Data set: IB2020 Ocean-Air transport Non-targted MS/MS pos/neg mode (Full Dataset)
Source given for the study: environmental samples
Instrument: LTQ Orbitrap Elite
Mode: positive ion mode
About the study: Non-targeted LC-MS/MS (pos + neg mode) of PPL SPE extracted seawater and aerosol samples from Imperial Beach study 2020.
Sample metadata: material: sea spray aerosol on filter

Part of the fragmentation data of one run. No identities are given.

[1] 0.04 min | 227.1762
{"ms2": [[100.1115, 62], [117.1380, 2], [209.1640, 41], [227.1745, 100]]}

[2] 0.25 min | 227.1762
{"ms2": [[83.0850, 1], [100.1115, 63], [117.1379, 2], [209.1642, 43], [227.1747, 100]]}

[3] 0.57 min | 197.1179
{"ms2": [[61.8951, 4], [90.9760, 100], [134.0698, 5], [140.1079, 5], [158.1499, 5], [179.1051, 9], [190.9370, 6], [197.1152, 42]]}

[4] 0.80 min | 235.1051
{"ms2": [[111.0531, 18], [113.9627, 2], [131.9735, 4], [137.0588, 2], [147.1157, 1], [149.1305, 1], [151.0384, 51], [151.0738, 2], [159.1156, 2], [175.0741, 2], [175.1105, 3], [175.1459, 2], [179.1059, 2], [189.0895, 3], [189.1262, 2], [191.1418, 1], [193.0847, 1], [207.1358, 1], [217.0851, 3], [217.1217, 4], [217.1569, 2], [235.1044, 100]]}

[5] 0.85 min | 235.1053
{"ms2": [[111.0530, 16], [131.9733, 2], [133.1005, 1], [135.1159, 1], [137.0591, 1], [151.0383, 49], [157.1007, 1], [175.0744, 2], [175.1105, 3], [175.1465, 2], [179.1054, 1], [189.0900, 2], [189.1268, 1], [189.1620, 2], [193.0849, 1], [199.1475, 1], [207.1001, 1], [217.0840, 2], [217.1205, 3], [217.1569, 3], [227.0125, 4], [235.1046, 100]]}

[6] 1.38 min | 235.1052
{"ms2": [[111.0530, 18], [151.0382, 48], [159.1159, 1], [161.0957, 2], [161.1326, 1], [175.1116, 1], [175.1472, 2], [177.0912, 1], [189.0906, 2], [189.1268, 2], [193.0853, 1], [193.1213, 1], [194.9207, 1], [199.0739, 1], [199.1477, 1], [217.0127, 2], [217.0861, 2], [217.1232, 2], [217.1586, 3], [235.1059, 100]]}

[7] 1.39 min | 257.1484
{"ms2": [[90.9311, 2], [95.0485, 5], [100.0754, 2], [111.0438, 4], [112.0751, 23], [113.0592, 4], [114.0909, 5], [128.0700, 37], [130.0858, 8], [140.0702, 4], [167.0254, 2], [184.0960, 16], [194.1169, 6], [197.1303, 3], [201.1262, 4], [212.1274, 6], [215.1047, 4], [222.1115, 24], [239.0506, 2], [239.1384, 20], [240.1221, 95], [257.1508, 100]]}

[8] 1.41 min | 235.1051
{"ms2": [[111.0528, 16], [151.0381, 47], [175.0743, 2], [175.1108, 2], [189.0907, 2], [189.1261, 1], [189.1635, 1], [193.0846, 2], [193.1208, 1], [207.1005, 1], [217.0125, 1], [217.0491, 1], [217.0866, 2], [217.1212, 2], [217.1580, 2], [235.1058, 100]]}

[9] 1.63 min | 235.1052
{"ms2": [[107.0850, 1], [111.0530, 17], [137.0587, 1], [147.1159, 1], [151.0383, 47], [157.1003, 1], [161.0956, 2], [175.0745, 2], [175.1111, 2], [175.1481, 2], [179.1050, 1], [189.0910, 2], [189.1274, 1], [193.0854, 1], [193.1216, 2], [199.1483, 1], [207.0300, 1], [217.0118, 3], [217.0849, 3], [217.1228, 2], [217.1574, 3], [235.1062, 100]]}

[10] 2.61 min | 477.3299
{"ms2": [[209.1649, 4], [249.1561, 68], [250.1597, 100], [251.1619, 61], [269.0796, 5], [301.1426, 3], [307.1116, 7]]}

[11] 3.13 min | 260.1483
{"ms2": [[90.9789, 99], [93.9155, 100], [110.8600, 86], [124.8395, 93], [132.1368, 97], [156.9198, 93]]}

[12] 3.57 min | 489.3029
{"ms2": [[489.3030, 100]]}

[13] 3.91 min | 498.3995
{"ms2": [[128.1063, 4], [209.1638, 3], [210.1481, 10], [227.1743, 4], [228.1592, 4], [244.2018, 3], [255.1694, 11], [322.2476, 11], [337.2106, 5], [340.2588, 4], [354.2348, 2], [354.2725, 4], [371.2984, 4], [435.3311, 64], [452.3267, 3], [453.3416, 100], [481.3331, 4]]}

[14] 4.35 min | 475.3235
{"ms2": [[361.2556, 1], [475.3235, 100]]}

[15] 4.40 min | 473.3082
{"ms2": [[473.3080, 100]]}

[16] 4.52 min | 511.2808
{"ms2": [[473.3076, 77], [474.3108, 17], [475.3133, 11], [511.2820, 100]]}

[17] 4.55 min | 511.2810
{"ms2": [[473.3080, 80], [474.3110, 23], [475.3138, 11], [511.2824, 100]]}

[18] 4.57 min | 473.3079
{"ms2": [[473.3083, 100]]}

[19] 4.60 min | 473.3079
{"ms2": [[473.3080, 100]]}

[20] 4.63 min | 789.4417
{"ms2": [[789.4409, 100], [789.5640, 4], [789.6221, 3]]}

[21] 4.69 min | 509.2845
{"ms2": [[451.3261, 2], [473.3077, 100], [474.3108, 21], [509.2845, 62]]}

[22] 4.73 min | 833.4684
{"ms2": [[833.4677, 100], [833.6023, 3], [833.6642, 4]]}

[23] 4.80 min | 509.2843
{"ms2": [[473.3080, 19], [474.3111, 7], [475.3138, 1], [509.2843, 100]]}

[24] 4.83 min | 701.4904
{"ms2": [[701.4902, 100]]}

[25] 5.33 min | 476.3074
{"ms2": [[114.0905, 1], [476.3073, 100]]}

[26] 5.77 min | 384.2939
{"ms2": [[63.0505, 5], [67.9077, 5], [69.0607, 5], [94.0075, 5], [113.1065, 21], [134.0968, 5], [154.9288, 6], [163.0741, 6], [166.1476, 5], [175.9693, 10], [202.1252, 5], [227.0490, 5], [254.0170, 29], [272.0270, 100], [321.1650, 6], [324.8230, 6], [328.8724, 5], [351.1464, 6], [366.1662, 12]]}

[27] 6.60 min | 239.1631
{"ms2": [[89.0592, 4], [95.0848, 4], [100.1116, 6], [109.0641, 13], [111.0797, 4], [112.1115, 5], [119.0846, 3], [123.0799, 5], [147.1166, 4], [161.1320, 4], [165.1264, 5], [175.1474, 4], [179.1052, 4], [179.1424, 4], [193.1217, 4], [193.1573, 5], [203.1419, 6], [211.0739, 5], [211.1113, 4], [221.1163, 7], [221.1521, 41], [239.1605, 100]]}

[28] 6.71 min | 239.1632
{"ms2": [[71.0488, 3], [89.0590, 3], [109.0637, 3], [109.1003, 4], [123.0797, 10], [133.1005, 4], [135.1162, 3], [137.0950, 4], [151.1107, 3], [175.1474, 7], [179.1053, 5], [179.1424, 7], [193.1226, 3], [193.1577, 6], [195.1370, 6], [197.0950, 3], [203.1417, 5], [211.0743, 4], [211.1106, 3], [221.1155, 5], [221.1522, 25], [239.1612, 100]]}

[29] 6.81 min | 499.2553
{"ms2": [[75.0051, 2], [181.0824, 2], [243.1569, 10], [244.1613, 10], [245.1508, 3], [255.1178, 4], [269.1057, 3], [287.1153, 21], [305.1257, 100], [310.1300, 3], [323.1369, 8], [328.1409, 4], [467.2233, 3], [481.2473, 4]]}

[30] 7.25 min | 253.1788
{"ms2": [[81.0693, 5], [95.0846, 6], [107.0848, 6], [109.1004, 5], [121.1006, 6], [133.1001, 6], [151.1108, 5], [165.1264, 5], [189.1632, 6], [193.1575, 8], [207.1364, 7], [207.1743, 6], [211.1115, 6], [211.1675, 7], [217.1202, 6], [217.1570, 7], [225.0901, 10], [225.1266, 6], [235.1102, 7], [235.1315, 9], [235.1676, 37], [253.1764, 100]]}

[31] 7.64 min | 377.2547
{"ms2": [[238.2154, 10], [274.1918, 100]]}

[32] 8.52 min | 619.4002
{"ms2": [[619.4003, 100], [619.5258, 3]]}

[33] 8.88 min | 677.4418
{"ms2": [[677.4414, 100]]}

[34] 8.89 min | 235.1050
{"ms2": [[111.0531, 20], [151.0385, 49], [152.0417, 2], [235.1053, 100]]}

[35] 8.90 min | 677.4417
{"ms2": [[677.4415, 100]]}

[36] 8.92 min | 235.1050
{"ms2": [[111.0531, 17], [151.0384, 47], [152.0417, 1], [235.1053, 100]]}

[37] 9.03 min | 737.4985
{"ms2": [[737.4983, 100]]}

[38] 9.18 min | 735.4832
{"ms2": [[735.4827, 100]]}

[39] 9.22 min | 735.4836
{"ms2": [[86.0959, 1], [125.8783, 1], [199.1797, 1], [227.1747, 2], [256.2016, 1], [284.1964, 2], [290.9876, 1], [340.2577, 2], [352.2574, 1], [369.2855, 1], [397.2768, 2], [430.1419, 1], [470.6665, 1], [510.3575, 1], [735.4837, 100]]}

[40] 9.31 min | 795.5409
{"ms2": [[795.5403, 100], [795.7228, 3]]}

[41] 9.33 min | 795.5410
{"ms2": [[795.5399, 100]]}

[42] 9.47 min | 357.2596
{"ms2": [[339.2311, 1], [357.2596, 100]]}

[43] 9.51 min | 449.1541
{"ms2": [[81.0698, 2], [95.0854, 3], [107.0853, 2], [109.1007, 4], [114.0908, 7], [123.1167, 2], [133.1012, 2], [135.1164, 2], [149.1326, 3], [159.1169, 2], [243.0445, 4], [257.0619, 4], [271.0789, 4], [336.2272, 5], [365.0854, 3], [383.0953, 6], [403.1223, 19], [408.1267, 14], [421.1330, 91], [426.1383, 100], [431.3053, 4], [444.1490, 89]]}

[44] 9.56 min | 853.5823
{"ms2": [[853.5819, 100], [853.7224, 3], [853.7862, 3]]}

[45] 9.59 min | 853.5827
{"ms2": [[853.5814, 100], [853.7208, 3], [853.7858, 3]]}

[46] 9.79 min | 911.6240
{"ms2": [[53.8982, 1], [141.9193, 1], [186.1302, 1], [197.0369, 1], [226.9706, 1], [331.2271, 1], [378.3901, 1], [379.7339, 1], [403.0586, 1], [412.0870, 1], [437.0497, 1], [443.5173, 1], [570.8066, 1], [583.6035, 1], [584.0623, 1], [601.4724, 1], [608.7957, 1], [891.8810, 1], [911.6237, 100]]}

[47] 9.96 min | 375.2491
{"ms2": [[249.1087, 1], [375.2478, 100]]}

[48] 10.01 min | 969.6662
{"ms2": [[54.9066, 1], [64.9065, 1], [73.9362, 1], [90.1129, 1], [169.9039, 1], [185.7923, 1], [193.1069, 1], [293.6844, 1], [304.9449, 1], [381.9165, 1], [588.7097, 1], [805.8929, 1], [863.0576, 1], [908.3078, 1], [969.6641, 100]]}

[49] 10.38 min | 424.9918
{"ms2": [[71.8976, 3], [247.1482, 4], [410.1602, 3], [424.9919, 100]]}

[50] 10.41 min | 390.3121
{"ms2": [[65.0479, 36], [68.0016, 34], [70.0613, 30], [72.8875, 32], [73.0457, 32], [94.9918, 41], [108.9797, 33], [122.9558, 34], [129.9789, 43], [133.1000, 35], [171.9956, 40], [281.2519, 33], [283.0298, 34], [283.8033, 38], [307.8667, 49], [319.2984, 100], [382.9839, 36], [388.0334, 37]]}

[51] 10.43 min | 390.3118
{"ms2": [[97.1014, 46], [135.1169, 33], [301.2890, 38], [319.2985, 100], [336.3257, 29]]}

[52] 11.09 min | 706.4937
{"ms2": [[101.0032, 4], [129.1339, 3], [200.0354, 3], [244.1042, 3], [363.1494, 4], [439.2009, 5], [451.6700, 3], [457.3432, 3], [462.3448, 4], [482.9730, 3], [495.2634, 100], [551.3266, 92], [589.5777, 3], [607.3910, 28]]}

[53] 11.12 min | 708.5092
{"ms2": [[79.8794, 65], [302.9435, 63], [434.8040, 64], [587.4036, 100]]}

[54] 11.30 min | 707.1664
{"ms2": [[85.9081, 13], [101.0261, 11], [104.0800, 11], [131.9579, 11], [136.0710, 12], [141.8511, 13], [183.9227, 13], [226.1453, 12], [249.8258, 13], [263.2601, 14], [301.7366, 14], [516.8925, 13], [707.1733, 100]]}

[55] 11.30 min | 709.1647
{"ms2": [[54.9711, 2], [64.0676, 2], [137.1163, 2], [152.0236, 2], [196.0746, 2], [216.8391, 2], [329.1692, 2], [406.8414, 2], [413.2917, 2], [415.0735, 3], [416.3182, 2], [423.1995, 2], [578.3889, 2], [602.5870, 2], [617.7385, 2], [677.4758, 2], [709.1640, 100]]}

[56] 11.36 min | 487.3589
{"ms2": [[487.3575, 100], [487.4101, 15]]}

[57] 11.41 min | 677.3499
{"ms2": [[78.1032, 1], [83.0812, 1], [97.1008, 1], [119.0057, 1], [119.8821, 1], [159.1146, 1], [162.8741, 1], [164.1006, 1], [176.9572, 1], [180.1879, 1], [192.1827, 1], [194.8494, 1], [270.2832, 1], [297.0618, 1], [363.9478, 1], [421.2184, 2], [467.3712, 1], [489.3500, 2], [505.3452, 2], [526.8887, 1], [557.3922, 2], [677.3494, 100]]}

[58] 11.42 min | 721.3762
{"ms2": [[51.9894, 4], [56.9062, 5], [62.9230, 4], [72.0326, 5], [76.8785, 4], [189.1113, 8], [207.0603, 4], [211.0929, 43], [227.1273, 19], [249.1109, 7], [300.3260, 4], [320.1737, 4], [331.1183, 4], [397.2725, 100], [426.4103, 4], [435.5351, 4], [437.2121, 50], [511.3944, 10], [533.3779, 75], [549.3671, 5], [601.4227, 10], [650.4349, 6]]}

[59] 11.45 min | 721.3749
{"ms2": [[104.9836, 2], [127.9275, 2], [169.7887, 3], [210.8332, 3], [239.9177, 2], [265.7881, 2], [347.2887, 6], [397.2721, 60], [437.2062, 2], [452.7805, 2], [464.2916, 2], [533.3732, 4], [601.4102, 2], [627.8403, 2], [721.3735, 100]]}

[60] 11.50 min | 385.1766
{"ms2": [[384.3262, 1], [385.1764, 100], [385.2902, 12]]}

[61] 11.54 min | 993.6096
{"ms2": [[65.0255, 4], [74.1090, 4], [85.9730, 5], [127.1257, 5], [133.0600, 5], [259.3093, 5], [313.2358, 11], [329.3964, 5], [385.1750, 10], [471.2310, 7], [481.2712, 11], [519.5395, 5], [535.3187, 14], [557.1428, 5], [592.2457, 5], [646.8882, 5], [651.0834, 5], [681.3681, 13], [706.2111, 5], [844.5007, 5], [993.6091, 100]]}

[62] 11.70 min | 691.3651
{"ms2": [[571.4153, 3], [572.4195, 1], [691.3640, 100]]}

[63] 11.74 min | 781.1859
{"ms2": [[67.9521, 2], [73.0338, 3], [86.0337, 3], [94.1006, 3], [98.0417, 3], [117.0953, 3], [117.9459, 3], [254.7754, 3], [344.3086, 5], [387.6738, 3], [404.2503, 3], [407.3063, 3], [428.3853, 3], [452.1316, 3], [478.9467, 3], [486.0705, 3], [523.9323, 3], [660.4584, 6], [781.1845, 100]]}
